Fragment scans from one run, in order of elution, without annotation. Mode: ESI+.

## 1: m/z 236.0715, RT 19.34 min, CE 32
51.9401	20
83.9295	14
106.9637	20
107.9615	100
108.9594	24
125.9719	38
127.9680	15
130.9436	16
174.0061	87
175.9967	20
176.0219	50
207.9692	20
208.0468	15
221.9552	18

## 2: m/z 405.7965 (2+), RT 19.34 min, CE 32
57.0701	26
81.0697	29
85.1010	28
86.0962	42
104.1074	37
184.0731	21
278.9423	21
319.1951	28
323.2435	100
341.2546	64
396.3085	38
396.8058	25
488.3012	40
506.3686	95

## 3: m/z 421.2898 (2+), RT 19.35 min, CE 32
86.0964	16
125.0000	7
184.0735	100
251.1230	7
259.0028	6
262.2524	6
318.1732	6
335.1737	5
336.1874	9
337.1847	11
411.7848	29
412.2870	14
412.7838	36
506.3583	19

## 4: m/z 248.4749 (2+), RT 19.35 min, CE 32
96.9380	15
146.9738	37
147.9912	21
159.0647	34
188.0211	51
189.0079	23
217.0111	16
220.4447	35
227.4515	100
227.9528	25
234.0303	26
236.4546	36
236.9587	21
289.9173	23

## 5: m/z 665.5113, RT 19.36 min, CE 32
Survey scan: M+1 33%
67.0544	1
73.9404	3
73.9511	1
286.9909	2
329.2406	1
337.2751	2
345.2148	1
359.2596	1
363.2891	1
385.2727	1
409.2939	1
553.3281	1
665.5129	100

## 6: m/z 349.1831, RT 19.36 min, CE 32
82.9431	1
139.0155	2
199.8732	1
200.8784	6
201.8869	1
216.8739	6
217.8823	1
218.8923	6
220.8873	1
272.9821	6
302.9493	7
320.9616	10
334.9663	1
349.1828	100

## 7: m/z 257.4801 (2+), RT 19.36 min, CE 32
125.0265	39
140.0670	12
166.9457	14
180.9617	81
194.9778	33
196.9555	68
197.9562	12
202.8868	39
210.9725	100
217.8834	29
218.8824	29
224.9888	34
236.4574	12
242.9994	17

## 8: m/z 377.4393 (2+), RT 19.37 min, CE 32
278.9406	11
296.9519	18
316.9584	13
321.3774	17
328.3970	17
328.9020	12
340.4001	27
348.9114	14
349.4091	100
349.9076	49
356.4151	19
356.9179	13
358.4172	20
358.9138	12

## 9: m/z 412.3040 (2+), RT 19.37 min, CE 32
68.9476	6
86.0966	27
91.0539	7
100.1126	14
104.1070	8
162.9470	11
180.9567	8
184.0740	100
242.6294	12
262.2555	15
327.2043	10
403.2979	26
403.7983	9
412.2990	82

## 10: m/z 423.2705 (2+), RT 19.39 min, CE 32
86.0965	36
125.0001	12
163.0154	12
184.0739	57
189.0058	7
338.1754	7
340.1807	42
341.1802	7
358.1884	7
413.7862	13
447.2825	9
504.3359	7
506.3618	100
507.3640	23

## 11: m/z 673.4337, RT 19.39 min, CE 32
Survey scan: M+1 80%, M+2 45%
140.9840	39
157.0164	30
170.9963	40
174.9897	27
185.0125	49
189.0053	53
211.0264	33
311.2579	26
313.2736	50
359.1620	31
360.1695	34
361.1682	90
363.1830	75
673.4335	100

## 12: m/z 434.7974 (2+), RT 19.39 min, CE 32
86.0964	12
125.0002	6
184.0735	100
185.0769	4
259.0007	6
262.2532	8
264.2684	8
425.2939	7
425.7918	22
426.2932	10
434.7984	9

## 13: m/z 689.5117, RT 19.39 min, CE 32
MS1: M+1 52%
184.0744	2
264.1502	1
339.2893	2
351.2300	5
353.2513	2
454.3795	1
689.5110	100

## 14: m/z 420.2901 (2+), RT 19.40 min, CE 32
86.0964	19
99.9345	6
149.0603	7
184.0737	38
220.8788	9
250.1209	6
255.0052	10
256.0038	29
262.2525	12
298.3130	8
410.7866	20
411.2859	100
411.7813	38
506.3711	8

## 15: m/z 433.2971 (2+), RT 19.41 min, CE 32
86.0966	10
104.1069	6
184.0735	36
237.9935	6
255.0065	10
256.0032	35
262.2531	17
264.2692	14
423.7949	22
424.2926	100
424.7941	38
433.3015	20

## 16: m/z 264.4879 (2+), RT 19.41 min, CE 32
96.9380	9
128.9649	9
146.9743	19
218.4479	8
220.4440	21
227.4515	100
227.9520	33
229.4500	13
234.4592	44
234.9592	13
236.4569	40
236.9566	16
243.4653	16
289.9190	13

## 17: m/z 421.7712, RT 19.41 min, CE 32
86.0965	29
104.1070	4
125.0002	11
163.0149	6
184.0358	5
184.0733	100
185.0750	4
259.0023	7
335.1676	9
336.1835	8
337.1835	17
412.2930	7
412.7840	23
413.2875	7

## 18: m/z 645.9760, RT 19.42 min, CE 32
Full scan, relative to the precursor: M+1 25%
67.0544	41
71.0860	42
91.0541	67
95.0858	64
119.0857	35
182.9935	37
184.0731	40
274.3366	43
302.7923	37
313.2731	100
360.1601	37
362.1647	52
363.1823	37
618.3953	40

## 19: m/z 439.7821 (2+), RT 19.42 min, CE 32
83.0860	5
86.0963	32
104.1073	10
125.0007	11
184.0736	100
184.1091	8
185.0118	5
302.8306	6
359.1737	5
360.1692	7
430.2978	5
492.3780	13
518.3967	36
519.3925	11

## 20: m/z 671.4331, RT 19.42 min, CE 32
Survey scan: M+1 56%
357.1545	5
358.1711	4
359.1671	100

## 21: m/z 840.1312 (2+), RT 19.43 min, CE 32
125.0001	6
184.0735	100
185.0766	5
610.5928	6
628.6044	6
631.3754	7
684.5237	5
840.1268	20
867.5894	6

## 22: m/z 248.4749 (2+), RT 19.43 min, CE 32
115.0753	15
146.9743	25
147.9906	24
159.0659	41
188.0232	51
189.0064	22
220.4431	44
227.4516	100
227.9512	37
229.4491	19
234.0274	15
234.4603	15
236.4568	39
289.9170	23

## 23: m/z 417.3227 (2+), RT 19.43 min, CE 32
67.0546	7
81.0704	6
86.0970	10
91.0546	8
93.0706	6
104.1069	18
224.0552	7
234.6407	6
242.0638	18
262.2540	7
408.3173	79
408.8186	33
417.3287	100
512.3383	8

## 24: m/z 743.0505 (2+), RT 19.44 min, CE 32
125.0004	5
184.0736	100
185.0765	6
259.0016	7
262.2538	10
264.2732	6
313.2735	4
425.2947	8
425.7919	34
426.2935	16
434.2990	20
434.7983	48
435.2978	29
435.7999	6

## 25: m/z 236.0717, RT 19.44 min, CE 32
51.9401	17
83.9296	15
106.9435	17
106.9633	19
107.9617	100
108.9594	35
125.9716	37
127.9684	18
174.0063	90
175.9973	25
176.0222	43
189.9574	16
207.9657	16
221.9531	18

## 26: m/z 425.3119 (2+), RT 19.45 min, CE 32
86.0964	21
162.9462	10
180.9572	14
184.0735	83
198.9683	8
256.0015	11
262.2535	25
264.2669	12
365.1942	14
409.2927	8
409.7900	8
416.3060	24
416.8084	8
425.3119	100

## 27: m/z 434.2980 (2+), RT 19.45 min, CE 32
86.0965	13
125.0003	5
184.0735	100
256.0009	5
258.9997	6
262.2524	12
264.2689	7
424.7938	21
425.2939	9
425.7920	27
434.2992	6

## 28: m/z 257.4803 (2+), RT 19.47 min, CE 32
125.0264	38
180.9614	72
182.9399	12
194.9771	34
196.9566	71
202.8872	38
210.9724	100
214.9659	12
217.8805	26
218.8824	37
219.8803	15
224.9868	29
227.4529	19
242.9980	14

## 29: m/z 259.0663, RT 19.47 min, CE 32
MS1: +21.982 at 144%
51.9403	6
67.9349	8
167.0182	11
185.0297	31
197.0292	13
201.0268	7
201.8634	10
203.8824	6
215.0403	93
218.8676	24
219.8762	20
220.8820	7
227.0524	9
245.0509	100

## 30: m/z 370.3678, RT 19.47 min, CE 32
202.8734	32
218.8678	17
220.8840	20
292.9225	6
304.9425	37
310.9312	21
311.2943	100
322.9523	41
324.9456	8
328.9481	7
335.3939	6
342.4004	7
342.8912	6
370.3652	59

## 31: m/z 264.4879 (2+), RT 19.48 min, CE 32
96.9376	9
128.9638	8
146.9748	20
218.4455	8
220.4439	24
227.4516	100
227.9516	34
229.4491	11
234.4591	43
234.9599	16
236.4568	42
236.9559	14
243.4646	17
289.9166	14

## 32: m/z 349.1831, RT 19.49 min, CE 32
139.0158	1
182.8707	1
199.1451	1
200.8796	6
202.8777	1
214.8952	1
216.8732	5
218.8898	6
272.9819	5
302.7423	1
302.8156	1
302.9468	7
320.9591	10
349.1827	100

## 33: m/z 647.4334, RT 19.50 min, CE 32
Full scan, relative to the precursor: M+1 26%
333.1516	14
334.1699	5
335.1669	100

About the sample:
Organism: Homo sapiens
Instrument: Thermo Q Exactive HF-X Orbitrap
Preparation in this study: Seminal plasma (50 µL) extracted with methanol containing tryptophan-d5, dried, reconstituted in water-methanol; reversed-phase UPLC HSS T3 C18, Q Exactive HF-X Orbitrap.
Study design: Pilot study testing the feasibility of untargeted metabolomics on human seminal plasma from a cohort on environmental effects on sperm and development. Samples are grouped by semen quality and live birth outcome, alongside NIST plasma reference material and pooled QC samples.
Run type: standard
Material: NIST SRM 1950 blood plasma
Run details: chromatography: Reversed phase; Acquity UPLC HSS T3 C18 (100 x 2.1mm, 1.8um)
Data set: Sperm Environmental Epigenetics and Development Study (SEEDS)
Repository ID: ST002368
